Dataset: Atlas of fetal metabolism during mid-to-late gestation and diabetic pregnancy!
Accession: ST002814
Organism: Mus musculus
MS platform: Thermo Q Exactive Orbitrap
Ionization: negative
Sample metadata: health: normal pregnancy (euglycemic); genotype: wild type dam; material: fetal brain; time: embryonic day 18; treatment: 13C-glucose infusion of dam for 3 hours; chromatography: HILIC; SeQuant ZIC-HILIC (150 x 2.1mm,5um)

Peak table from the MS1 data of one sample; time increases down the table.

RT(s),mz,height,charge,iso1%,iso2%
122,192.064,1.3e5,-,-,-
122,223.073,9.5e4,-,-,-
122,201.122,8.6e4,-,-,-
122,226.107,8.6e4,-,-,-
122,273.090,8.6e4,-,-,-
122,264.089,7.9e4,-,-,-
122,208.026,6.9e4,-,-,-
122,216.122,5.6e4,-,-,-
122,156.065,5.1e4,-,-,-
122,310.128,4.0e4,-,-,-
122,243.085,2.7e4,-,-,-
125,185.127,1.3e5,-,-,-
125,140.070,8.3e4,-,-,-
125,182.937,7.8e4,-,-,-
125,184.059,7.7e4,-,-,-
125,182.971,6.8e4,-,-,-
125,249.086,5.7e4,-,-,-
125,139.005,4.8e4,-,-,-
125,231.133,4.1e4,-,-,-
125,215.091,3.6e4,-,-,-
125,182.945,2.7e4,-,-,-
125,192.101,2.0e4,-,-,-
128,186.111,2.1e5,-,-,-
128,116.927,1.3e5,-,-,-
128,118.049,7.4e4,-,-,-
128,102.062,5.0e4,-,-,-
128,214.986,4.7e4,-,-,-
128,182.973,2.8e4,-,-,-
132,115.038,2.2e5,-,-,-
132,91.020,1.7e5,-,-,-
132,179.010,1.6e5,-,-,-
132,237.089,1.2e5,-,-,-
132,242.005,6.3e4,-,-,-
132,126.000,4.1e4,-,-,-
132,209.088,2.5e4,-,-,-
135,182.953,7.1e4,-,-,-
135,200.037,2.7e4,-,-,-
135,253.079,2.0e4,-,-,-
135,171.112,2.0e4,-,-,-
135,74.992,1.3e4,-,-,-
138,121.013,1.2e5,-,-,-
138,188.033,1.1e5,-,-,-
138,296.080,1.1e5,1,12,-
138,149.026,7.6e4,-,-,-
138,158.080,7.1e4,-,-,-
138,166.028,2.9e4,-,-,-
138,184.951,2.7e4,-,-,-
138,275.102,2.3e4,-,-,-
138,166.059,2.1e4,-,-,-
138,206.138,1.5e4,-,-,-
141,232.117,5.3e4,-,-,-
141,116.958,4.4e4,-,-,-
141,99.043,4.0e4,-,-,-
141,77.038,2.7e4,-,-,-
144,121.032,7.6e4,-,-,-
144,121.031,4.9e4,-,-,-
144,99.007,4.3e4,-,-,-
144,127.049,3.7e4,-,-,-
144,174.021,3.1e4,-,-,-
144,121.033,2.8e4,-,-,-
144,421.166,2.5e4,-,-,-
144,106.039,2.2e4,-,-,-
144,154.945,2.2e4,-,-,-
144,223.027,1.6e4,-,-,-
144,252.035,1.4e4,-,-,-
147,188.984,1.6e5,-,-,-
147,121.013,1.2e5,-,-,-
147,277.058,7.2e4,-,-,-
147,411.185,6.2e4,-,-,-
147,146.026,5.1e4,-,-,-
147,132.866,2.2e4,-,-,-
147,126.054,2.2e4,-,-,-
147,279.055,2.1e4,-,-,-
147,479.211,1.5e4,-,-,-
147,452.170,1.3e4,-,-,-
151,250.035,1.5e5,-,-,-
151,121.038,1.5e5,-,-,-
151,121.043,1.1e5,-,-,-
151,304.076,8.9e4,1,16,-
151,121.023,7.9e4,-,-,-
151,377.140,6.5e4,-,-,-
151,123.900,5.1e4,-,-,-
151,166.045,2.8e4,-,-,-
151,120.992,2.8e4,-,-,-
151,105.934,2.7e4,-,-,-
151,183.064,2.0e4,-,-,-
151,262.143,1.5e4,-,-,-
151,112.997,1.3e4,-,-,-
151,224.091,1.2e4,-,-,-
154,121.040,1.3e5,-,-,-
154,182.989,8.0e4,-,-,-
154,130.929,4.3e4,-,-,-
154,166.075,3.3e4,-,-,-
154,204.911,3.1e4,-,-,-
154,114.934,2.8e4,-,-,-
154,167.052,2.8e4,-,-,-
154,276.053,2.4e4,-,-,-
154,166.060,2.3e4,-,-,-
154,144.043,2.3e4,-,-,-
154,242.981,1.6e4,-,-,-
154,418.126,1.4e4,-,-,-
154,125.898,1.4e4,-,-,-
154,284.123,1.2e4,-,-,-
154,125.022,1.0e4,-,-,-
157,184.966,6.1e4,-,-,-
157,290.027,5.5e4,-,-,-
157,272.017,4.6e4,-,-,-
157,228.930,3.2e4,-,-,-
157,210.006,3.1e4,-,-,-
157,263.063,1.9e4,-,-,-
157,161.080,1.7e4,-,-,-
157,127.013,1.3e4,-,-,-
157,436.100,1.3e4,-,-,-
157,103.013,1.3e4,-,-,-
157,527.129,1.1e4,-,-,-
161,151.049,1.5e5,1,9,-
161,182.955,6.7e4,-,-,-
161,188.937,5.9e4,-,-,-
161,140.976,3.4e4,-,-,-
161,220.934,3.0e4,-,-,-
161,184.952,2.2e4,-,-,-
161,197.021,2.0e4,-,-,-
161,121.046,1.4e4,-,-,-
161,214.069,1.0e4,-,-,-
164,194.904,1.8e5,-,-,-
164,144.010,7.3e4,-,-,-
164,100.021,5.9e4,-,-,-
164,248.078,2.9e4,-,-,-
164,183.028,2.6e4,-,-,-
164,258.144,2.3e4,-,-,-
164,278.112,2.2e4,-,-,-
164,377.980,1.8e4,-,-,-
164,138.054,1.5e4,-,-,-
164,141.054,1.2e4,-,-,-
167,177.021,1.2e5,1,9,-
167,217.117,1.1e5,-,-,-
167,122.966,9.3e4,-,-,-
167,199.016,4.0e4,-,-,-
167,166.955,3.0e4,-,-,-
167,204.032,2.7e4,-,-,-
167,182.943,2.6e4,-,-,-
167,206.948,2.4e4,-,-,-
167,138.939,2.2e4,-,-,-
167,268.069,1.6e4,-,-,-
167,173.956,1.6e4,-,-,-
167,255.046,1.6e4,-,-,-
167,202.049,1.3e4,-,-,-
167,231.076,1.1e4,-,-,-
167,129.037,1.1e4,-,-,-
167,122.070,1.1e4,-,-,-
167,96.991,1.0e4,-,-,-
170,206.045,1.9e5,-,-,-
170,113.034,1.7e5,-,-,-
170,172.956,1.6e5,-,-,-
170,187.107,4.5e4,-,-,-
170,215.045,4.3e4,-,-,-
170,355.095,4.0e4,-,-,-
170,151.005,3.7e4,-,-,-
170,298.911,2.8e4,-,-,-
170,137.034,2.1e4,-,-,-
170,266.009,2.1e4,-,-,-
170,188.001,1.5e4,-,-,-
170,140.964,1.4e4,-,-,-
170,134.971,1.3e4,-,-,-
170,235.952,1.3e4,-,-,-
170,310.085,1.2e4,-,-,-
170,355.998,9.4e3,-,-,-
173,192.031,4.8e4,-,-,-
173,312.009,4.8e4,-,-,-
173,167.044,2.1e4,-,-,-
173,410.039,1.6e4,-,-,-
173,232.923,1.5e4,-,-,-
173,210.042,1.3e4,-,-,-
173,129.998,1.1e4,-,-,-
173,160.968,1.0e4,-,-,-
177,217.002,3.6e4,-,-,-
177,215.102,2.0e4,-,-,-
177,133.990,1.6e4,-,-,-
177,168.997,1.5e4,-,-,-
177,277.117,1.5e4,-,-,-
177,119.069,1.4e4,-,-,-
177,175.059,1.3e4,-,-,-
180,290.061,6.1e4,-,-,-
180,197.961,5.8e4,-,-,-
180,182.929,3.1e4,-,-,-
180,284.087,2.9e4,-,-,-
180,397.170,2.8e4,-,-,-
180,263.042,2.6e4,-,-,-
180,152.044,2.4e4,-,-,-
180,203.995,2.2e4,-,-,-
180,249.047,2.0e4,-,-,-
180,314.134,1.9e4,-,-,-
180,164.984,1.9e4,-,-,-
180,199.958,1.6e4,-,-,-
180,438.152,1.6e4,-,-,-
180,222.019,9.5e3,-,-,-
183,227.065,1.5e5,1,11,-
183,252.086,8.6e4,1,16,-
183,460.191,2.7e4,-,-,-
183,281.087,2.6e4,-,-,-
